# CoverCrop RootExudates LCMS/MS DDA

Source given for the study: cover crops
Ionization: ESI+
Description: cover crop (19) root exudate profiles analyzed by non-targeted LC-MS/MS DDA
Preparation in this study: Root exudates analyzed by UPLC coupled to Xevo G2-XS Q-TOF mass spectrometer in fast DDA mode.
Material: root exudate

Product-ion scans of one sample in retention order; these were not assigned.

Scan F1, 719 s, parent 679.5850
96.0781 <9%> 112.0764 <11%> 129.1050 <39%> 171.1142 <10%> 206.1929 <10%>
342.1786 <14%> 342.2447 <15%> 349.0410 <21%> 365.3029 <9%> 365.3233 <26%>
383.3190 <53%> 383.3376 <11%> 390.1776 <22%> 394.0157 <11%> 401.3509 <10%>
419.8052 <13%> 420.7199 <13%> 526.9619 <12%> 550.9626 <11%> 590.3471 <14%>
633.3597 <12%> 639.4064 <13%> 644.5142 <10%> 658.7611 <9%> 661.5702 <14%>
679.5895 <100%>

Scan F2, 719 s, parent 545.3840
121.1025 <18%> 125.1408 <50%> 180.1434 <27%> 262.1206 <14%> 265.1114 <16%>
309.0701 <22%> 309.1674 <18%> 344.0283 <14%> 350.7993 <17%> 363.2871 <26%>
423.8140 <18%> 443.7664 <35%> 463.1787 <15%> 463.1909 <26%> 465.2043 <16%>
488.1576 <18%> 545.3832 <100%>

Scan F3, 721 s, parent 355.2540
79.0527 <35%> 99.0849 <36%> 136.1183 <36%> 137.1346 <52%> 139.1081 <29%>
179.0663 <32%> 193.1299 <57%> 194.1295 <28%> 197.0562 <100%> 203.0686 <35%>
217.1251 <32%> 231.0981 <43%> 261.1113 <33%> 266.9991 <26%> 298.1750 <43%>
309.1347 <26%> 310.3177 <65%> 315.1913 <99%>

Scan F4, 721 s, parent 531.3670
90.9772 <96%> 218.9274 <100%> 220.1777 <76%> 259.0753 <72%> 271.0193 <72%>
298.9469 <96%> 351.9502 <92%> 355.0181 <80%> 399.2325 <96%> 490.9653 <72%>
501.3613 <80%>

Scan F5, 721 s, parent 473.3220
112.8982 <60%> 121.0684 <68%> 233.0246 <45%> 317.2160 <45%> 332.1460 <45%>
347.8178 <60%> 350.1723 <75%> 446.2263 <100%> 446.2480 <58%> 455.2568 <60%>

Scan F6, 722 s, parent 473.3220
111.0774 <32%> 257.1490 <38%> 290.1622 <49%> 292.9874 <40%> 362.1839 <100%>
447.2712 <29%> 455.3489 <38%>

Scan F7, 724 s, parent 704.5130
153.0447 <5%> 281.1696 <6%> 319.0445 <6%> 340.2493 <5%> 356.7690 <7%>
379.2239 <6%> 399.9522 <5%> 417.7758 <8%> 420.7735 <6%> 428.7419 <6%>
454.3040 <5%> 460.8844 <5%> 470.6582 <5%> 482.0000 <6%> 532.0412 <7%>
538.0196 <6%> 563.5052 <100%> 563.5330 <18%> 564.4938 <5%> 564.5142 <20%>
566.4350 <6%> 608.3783 <5%> 622.9730 <6%> 637.9400 <5%>

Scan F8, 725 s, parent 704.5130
294.2769 <4%> 432.2455 <8%> 433.8479 <5%> 563.5071 <100%> 564.5034 <27%>
564.5264 <11%>

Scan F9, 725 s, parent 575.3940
189.0516 <100%> 233.0599 <60%> 237.0357 <56%> 296.0018 <49%> 336.9783 <46%>
349.0888 <42%> 357.1363 <46%> 388.1313 <42%> 393.2119 <44%> 419.2886 <67%>
493.2066 <46%> 533.3745 <74%> 564.8957 <56%> 565.5779 <53%>

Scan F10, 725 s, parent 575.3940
133.0962 <34%> 198.1347 <42%> 285.1384 <34%> 331.1877 <45%> 338.8388 <34%>
344.2128 <38%> 358.9967 <43%> 402.6641 <40%> 440.8483 <60%> 446.2924 <40%>
487.1279 <100%> 529.4504 <38%> 564.2305 <34%>

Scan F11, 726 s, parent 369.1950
86.0983 <32%> 123.0392 <39%> 141.9636 <35%> 142.9370 <39%> 179.0743 <35%>
182.0799 <35%> 189.0143 <37%> 193.0778 <100%> 196.0684 <35%> 207.1076 <37%>
209.1580 <47%> 211.0973 <39%> 219.9429 <37%> 228.1180 <32%> 234.1580 <39%>
235.1396 <56%> 250.1494 <42%> 257.1165 <54%> 267.1620 <88%> 269.0668 <35%>
277.1295 <32%> 281.1649 <35%> 281.1780 <33%> 293.0616 <33%> 324.3321 <32%>
328.1618 <33%> 335.2168 <37%>

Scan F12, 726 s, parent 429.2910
96.0787 <42%> 107.0094 <40%> 167.1032 <58%> 167.9225 <40%> 184.0697 <56%>
231.0570 <53%> 247.1398 <47%> 268.0944 <44%> 269.0401 <44%> 295.0798 <87%>
299.1702 <51%> 342.2164 <84%> 355.2127 <42%> 389.2389 <100%> 389.2673 <67%>
390.2057 <82%> 412.3204 <56%>

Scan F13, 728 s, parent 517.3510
120.9843 <43%> 276.2043 <45%> 290.1281 <41%> 295.1723 <45%> 319.2354 <45%>
335.2240 <95%> 359.2111 <43%> 363.8938 <41%> 417.3556 <41%> 435.3307 <100%>
499.2941 <45%>

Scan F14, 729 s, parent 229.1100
96.0838 <8%> 102.9629 <7%> 106.0535 <5%> 107.0609 <5%> 108.0833 <6%>
119.0875 <6%> 122.0991 <11%> 142.0868 <5%> 148.0883 <100%> 152.0889 <6%>
155.0190 <8%> 172.0867 <6%> 201.0971 <10%>

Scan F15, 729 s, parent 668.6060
151.0445 <6%> 170.9657 <4%> 191.9415 <7%> 192.9197 <6%> 251.8836 <5%>
256.9664 <4%> 283.2333 <5%> 283.2638 <91%> 284.2671 <23%> 299.2111 <8%>
301.2167 <4%> 311.2941 <100%> 311.3188 <5%> 312.3072 <15%> 372.7204 <4%>
381.1512 <5%> 383.9872 <6%> 416.9321 <5%> 422.8878 <8%> 434.0707 <7%>
438.9897 <6%> 464.1287 <4%> 526.1226 <7%> 586.9407 <5%> 596.2362 <5%>
656.8314 <8%> 659.4175 <6%> 662.4331 <5%>

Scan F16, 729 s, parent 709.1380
438.2443 <100%> 447.3284 <77%> 512.9467 <40%> 542.8652 <62%> 581.1211 <38%>
589.4323 <49%> 619.3373 <45%> 669.5391 <38%>

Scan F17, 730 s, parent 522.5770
165.0875 <59%> 175.0905 <59%> 202.9922 <62%> 206.7941 <71%> 333.3936 <56%>
337.1536 <53%> 379.2995 <56%> 438.9505 <53%> 440.6801 <100%> 441.8006 <59%>
463.2219 <53%> 463.2982 <56%> 477.3569 <59%> 482.2486 <74%> 482.3566 <68%>
488.2037 <53%>

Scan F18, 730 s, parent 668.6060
176.0352 <7%> 245.1664 <11%> 270.9731 <4%> 283.2612 <71%> 283.2713 <32%>
284.2711 <20%> 311.2990 <100%> 312.2917 <6%> 312.3088 <13%> 317.1382 <5%>
330.9772 <6%> 377.7917 <5%> 393.2309 <4%> 395.2510 <6%> 412.0460 <4%>
427.2942 <5%> 493.9335 <4%> 527.2836 <4%> 529.5015 <6%> 558.4193 <5%>
586.9589 <8%> 610.5349 <6%> 622.3934 <4%> 627.4843 <6%>

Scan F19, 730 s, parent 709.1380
172.9610 <4%> 205.0891 <4%> 279.8534 <6%> 282.9774 <4%> 301.1859 <4%>
337.9826 <4%> 470.8417 <5%> 498.2698 <4%> 515.1571 <4%> 552.1042 <5%>
593.3707 <4%> 629.4461 <4%> 651.2288 <5%> 662.9791 <4%> 709.1440 <100%>

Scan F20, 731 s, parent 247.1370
93.0717 <4%> 107.0627 <12%> 124.0879 <100%> 124.0980 <20%> 148.0821 <8%>
148.0900 <7%> 165.1181 <5%>

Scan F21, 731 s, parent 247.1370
95.0848 <7%> 107.0720 <11%> 119.0142 <6%> 124.0873 <100%> 124.0956 <51%>
125.0842 <9%> 125.0913 <7%> 125.0988 <8%> 136.0845 <6%> 148.0380 <4%>
148.0826 <10%> 148.0886 <12%> 178.9751 <7%>

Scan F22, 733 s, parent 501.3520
84.0852 <13%> 133.0990 <22%> 135.0824 <14%> 190.9695 <14%> 192.0636 <22%>
195.0643 <25%> 259.0502 <22%> 273.1363 <15%> 277.1747 <100%> 291.2789 <21%>
293.3105 <31%> 295.1752 <13%> 299.1614 <21%> 301.2949 <13%> 309.0826 <18%>
312.2126 <33%> 455.2968 <15%> 455.3229 <16%>

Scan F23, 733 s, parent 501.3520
95.0872 <32%> 96.9218 <43%> 108.9839 <43%> 135.0851 <80%> 182.0567 <39%>
191.1109 <36%> 201.0762 <36%> 210.0550 <43%> 213.0482 <43%> 231.0379 <59%>
235.1348 <36%> 245.1259 <89%> 277.1845 <36%> 291.8644 <36%> 295.1723 <100%>
295.1858 <57%> 321.9622 <48%> 358.1868 <43%> 379.7877 <68%> 391.2925 <32%>
394.9434 <32%> 425.7895 <34%> 467.3321 <71%>

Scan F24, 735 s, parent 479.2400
133.0805 <5%> 133.0947 <15%> 143.0460 <5%> 156.0558 <100%> 157.0533 <5%>
157.0625 <12%> 157.0727 <11%> 174.0277 <7%> 205.0248 <6%> 205.0360 <11%>
206.0435 <7%> 217.0866 <8%> 256.9532 <5%> 291.0547 <5%> 317.1536 <5%>
318.1631 <35%> 318.1758 <17%> 319.1689 <12%> 336.2637 <7%> 348.2254 <5%>
355.1842 <10%> 366.1362 <7%> 367.1468 <40%> 395.2422 <5%> 433.3370 <10%>
433.3604 <7%> 440.2298 <6%> 479.2458 <36%>

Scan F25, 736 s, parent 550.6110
147.0397 <61%> 174.0237 <55%> 198.8586 <61%> 231.0644 <91%> 232.0636 <55%>
240.0931 <58%> 266.2501 <97%> 291.1320 <82%> 298.1660 <82%> 350.7691 <58%>
383.1818 <61%> 384.2027 <88%> 428.7342 <55%> 459.7755 <100%> 462.1957 <73%>
465.3292 <55%> 469.2006 <64%> 533.2415 <76%>

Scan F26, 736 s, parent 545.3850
100.0769 <55%> 222.8894 <32%> 239.0819 <34%> 246.1234 <29%> 253.0381 <29%>
261.1426 <32%> 263.2078 <45%> 265.0114 <34%> 277.0977 <29%> 287.8958 <32%>
332.2901 <29%> 341.9638 <39%> 344.1953 <29%> 351.2167 <68%> 390.1593 <100%>
463.1924 <42%> 471.2403 <39%> 487.3560 <39%> 500.2974 <44%> 500.4051 <69%>
509.3758 <37%> 517.2915 <29%>

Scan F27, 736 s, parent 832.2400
147.0660 <5%> 177.1135 <9%> 207.0331 <8%> 221.0855 <13%> 222.0742 <7%>
222.0890 <7%> 281.0598 <28%> 282.0596 <5%> 326.1032 <5%> 341.0166 <11%>
342.0196 <8%> 355.0179 <4%> 355.0692 <100%> 356.0793 <10%> 357.0673 <4%>
375.1556 <5%> 390.7752 <4%> 428.0464 <5%> 429.0875 <9%> 492.3645 <5%>
594.9495 <9%> 699.6447 <6%> 832.2376 <19%>

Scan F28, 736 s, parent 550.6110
69.0731 <58%> 109.1007 <61%> 181.8966 <42%> 239.1199 <49%> 255.0197 <49%>
291.1903 <65%> 298.1730 <47%> 343.2330 <100%> 509.2482 <51%>

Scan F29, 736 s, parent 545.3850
123.9417 <83%> 142.9796 <73%> 245.1346 <70%> 257.0648 <63%> 261.1486 <63%>
377.0490 <60%> 402.0761 <77%> 418.2774 <100%> 454.2816 <67%>

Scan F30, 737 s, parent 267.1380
80.9703 <6%> 81.0668 <13%> 95.0826 <4%> 98.9830 <100%> 109.1066 <11%>
136.0623 <5%> 152.1116 <5%> 196.0860 <4%> 237.1378 <6%>

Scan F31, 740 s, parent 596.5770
179.0717 <29%> 203.0661 <13%> 281.0683 <14%> 283.2713 <27%> 288.1286 <16%>
314.3590 <100%> 332.6581 <22%> 340.3594 <16%> 341.2382 <13%> 354.2993 <22%>
358.3566 <15%> 388.1662 <13%> 417.3918 <14%> 429.1948 <16%> 450.3558 <16%>
530.0743 <16%> 533.3383 <19%> 577.0891 <15%>

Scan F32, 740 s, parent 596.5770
136.0627 <62%> 215.0678 <52%> 233.0568 <31%> 237.1444 <44%> 265.1037 <46%>
267.1573 <33%> 283.2575 <38%> 283.2740 <33%> 311.2862 <38%> 312.3236 <100%>
313.3336 <33%> 326.9666 <39%> 332.1099 <31%> 340.3479 <97%> 340.3621 <29%>
341.3676 <71%> 345.0614 <41%> 367.3576 <57%> 369.4518 <29%> 387.9648 <29%>
425.7288 <29%> 438.9853 <33%> 514.9407 <39%> 536.3526 <39%> 579.2502 <39%>

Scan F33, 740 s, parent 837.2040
147.0619 <6%> 171.0558 <5%> 285.0591 <12%> 356.0783 <5%> 357.0584 <5%>
357.0725 <7%> 358.0623 <6%> 359.8538 <5%> 383.0633 <19%> 389.7489 <7%>
520.5122 <6%> 525.1415 <8%> 530.4221 <5%> 533.2995 <6%> 550.0840 <5%>
597.9923 <5%> 666.9346 <5%> 780.5838 <7%> 783.5306 <6%> 796.9317 <5%>
824.5139 <6%> 837.1983 <100%>

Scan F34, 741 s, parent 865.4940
305.1761 <3%> 317.0761 <12%> 518.2425 <3%> 561.9786 <5%> 594.9409 <3%>
783.9099 <3%> 804.8657 <5%> 824.9852 <6%> 863.3955 <4%> 865.5059 <100%>

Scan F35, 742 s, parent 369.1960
109.0294 <94%> 125.0149 <33%> 137.0573 <78%> 137.0650 <85%> 150.0701 <63%>
155.0758 <37%> 163.0731 <50%> 164.0707 <41%> 191.1012 <44%> 194.9685 <35%>
195.0999 <65%> 207.1518 <50%> 217.0476 <67%> 221.1120 <46%> 221.1302 <54%>
223.1361 <44%> 249.1543 <67%> 249.1857 <100%> 264.9714 <35%> 277.1478 <50%>
278.1429 <52%> 281.1819 <61%> 295.1882 <35%> 307.2611 <50%> 309.1575 <35%>
325.0347 <52%> 327.9693 <43%> 338.1996 <37%>

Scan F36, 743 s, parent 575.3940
209.0520 <58%> 231.0575 <100%> 242.9308 <34%> 283.1200 <30%> 290.1836 <31%>
305.1095 <30%> 309.2006 <36%> 311.0433 <31%> 337.9484 <41%> 350.2112 <28%>
372.0672 <31%> 392.3570 <44%> 447.2990 <58%> 457.3037 <33%> 494.8416 <28%>
517.3197 <28%> 529.1696 <28%> 561.1731 <28%>

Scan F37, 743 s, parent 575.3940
217.0889 <51%> 228.9987 <47%> 229.1501 <100%> 230.8201 <39%> 266.1039 <32%>
272.9579 <35%> 293.0068 <46%> 315.1635 <35%> 403.2455 <35%> 461.9754 <32%>
463.1031 <37%> 466.9800 <47%> 468.3083 <39%> 515.2711 <51%> 534.1246 <37%>

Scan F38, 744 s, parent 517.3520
111.0423 <32%> 183.0649 <100%> 197.0509 <35%> 207.0350 <24%> 251.1531 <35%>
281.0592 <75%> 288.1765 <28%> 339.1324 <29%> 347.1442 <40%> 362.1955 <31%>
426.3541 <85%> 426.9339 <37%> 471.2267 <36%>

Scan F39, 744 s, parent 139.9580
58.0281 <5%> 62.9596 <4%> 69.0373 <5%> 71.0524 <6%> 80.9762 <22%>
84.0784 <5%> 98.9853 <7%> 98.9907 <18%> 100.0766 <100%> 100.0816 <26%>
115.0569 <5%>

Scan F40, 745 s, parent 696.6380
113.0967 <4%> 177.1651 <4%> 186.1226 <3%> 225.8863 <3%> 311.2935 <42%>
311.3060 <35%> 312.2939 <7%> 336.2138 <4%> 391.7624 <3%> 425.2281 <9%>
447.3349 <3%> 448.1504 <4%> 469.5326 <4%> 491.8964 <6%> 547.3481 <6%>
603.6804 <3%> 615.9409 <3%> 615.9672 <3%> 679.3499 <3%> 696.6484 <100%>

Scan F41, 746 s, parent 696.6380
117.0958 <4%> 174.0445 <9%> 178.0655 <6%> 217.0889 <5%> 236.9335 <4%>
302.2171 <7%> 303.1991 <4%> 311.2964 <100%> 312.2910 <6%> 312.3126 <9%>
327.0753 <5%> 381.2495 <5%> 413.2954 <10%> 454.6861 <5%> 493.1628 <6%>
531.6422 <6%> 557.2702 <4%> 659.0113 <5%> 661.3948 <5%> 661.4898 <22%>

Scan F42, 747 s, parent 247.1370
105.0748 <5%> 107.0610 <4%> 124.0877 <100%> 124.0954 <20%> 125.0921 <7%>
148.0825 <15%> 148.0989 <13%>

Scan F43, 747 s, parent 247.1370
83.0662 <5%> 107.0605 <11%> 119.0920 <4%> 124.0869 <100%> 124.0958 <23%>
125.0965 <5%> 148.0834 <6%> 148.0906 <5%> 189.1168 <7%>

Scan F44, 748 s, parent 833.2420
147.0601 <6%> 221.0814 <28%> 222.0987 <8%> 281.0476 <21%> 283.0554 <7%>
341.0244 <8%> 342.0135 <5%> 342.0278 <7%> 355.0652 <100%> 355.0897 <46%>
356.0724 <46%> 356.0907 <15%> 357.0745 <11%> 417.0444 <5%> 429.0783 <11%>
429.1016 <5%> 431.0856 <13%> 503.0988 <12%> 504.1099 <11%> 505.1260 <7%>
564.9256 <5%> 579.1378 <7%> 699.5061 <7%> 736.3961 <6%> 750.4766 <6%>
750.9667 <7%> 801.1472 <5%> 833.2393 <47%>

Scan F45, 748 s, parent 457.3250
123.9373 <100%> 183.1770 <65%> 189.0536 <90%> 207.0252 <61%> 218.9792 <74%>
293.2126 <58%> 326.2302 <61%> 341.0668 <74%> 342.7912 <61%> 343.1270 <68%>
429.2318 <58%>

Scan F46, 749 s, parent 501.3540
96.0948 <7%> 132.9833 <6%> 135.0775 <8%> 165.0399 <7%> 233.1121 <5%>
236.2065 <5%> 242.9560 <10%> 277.1533 <7%> 277.1685 <14%> 283.9988 <16%>
289.1881 <5%> 295.1629 <7%> 295.1761 <8%> 311.0643 <9%> 319.1391 <9%>
375.9876 <5%> 379.2560 <5%> 379.8055 <9%> 443.4698 <7%> 445.3105 <11%>
455.2853 <6%> 461.9548 <5%> 467.2705 <6%> 483.2703 <8%> 497.2490 <6%>
501.3584 <100%>

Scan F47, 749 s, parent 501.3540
135.0813 <55%> 136.0883 <64%> 173.1360 <41%> 201.1329 <52%> 243.1778 <50%>
261.1776 <55%> 268.9606 <68%> 277.1587 <45%> 277.1733 <100%> 285.0833 <41%>
295.1596 <93%> 340.9828 <43%> 374.1515 <75%> 374.8064 <52%> 379.7964 <70%>
411.2508 <41%> 415.3151 <45%> 443.3189 <45%> 457.2556 <41%> 501.3470 <91%>

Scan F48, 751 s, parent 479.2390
124.9509 <6%> 137.0961 <8%> 140.0659 <7%> 151.1133 <7%> 156.0545 <37%>
156.0621 <12%> 157.0508 <7%> 157.0629 <11%> 183.0787 <6%> 184.0911 <7%>
185.0972 <6%> 198.1890 <7%> 206.0370 <14%> 207.0394 <6%> 239.8736 <10%>
274.8732 <6%> 317.1593 <18%> 318.1639 <100%> 319.1460 <7%> 319.1667 <13%>
359.3083 <6%> 366.1390 <6%> 367.1380 <48%> 368.1246 <7%> 383.1371 <6%>
432.2792 <6%> 433.2265 <14%> 439.2838 <6%>

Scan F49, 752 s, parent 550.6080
99.1207 <77%> 107.9669 <67%> 254.8282 <77%> 336.2298 <73%> 384.1980 <70%>
429.2049 <70%> 468.9545 <93%> 468.9755 <100%>

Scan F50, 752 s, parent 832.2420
221.0898 <25%> 222.0881 <17%> 262.0466 <9%> 281.0504 <35%> 282.0541 <8%>
341.0070 <4%> 355.0608 <26%> 355.0750 <100%> 356.0692 <35%> 357.0705 <6%>
399.0973 <5%> 400.9870 <5%> 415.0192 <9%> 415.0406 <4%> 428.7768 <5%>
429.0812 <11%> 442.3078 <4%> 503.0889 <5%> 503.1008 <12%> 524.9966 <4%>
577.1357 <7%> 578.1312 <6%> 731.9498 <10%> 751.9362 <5%> 763.4507 <5%>
786.5383 <5%> 816.2377 <6%> 832.2495 <44%>

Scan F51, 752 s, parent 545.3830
88.0188 <54%> 212.1047 <51%> 221.0762 <49%> 233.0851 <65%> 244.7505 <57%>
260.1444 <51%> 267.0104 <73%> 267.1624 <54%> 295.1825 <49%> 332.2465 <70%>
334.1655 <81%> 341.2018 <57%> 400.9719 <57%> 445.2554 <65%> 445.8000 <73%>
460.0289 <84%> 499.3612 <100%>
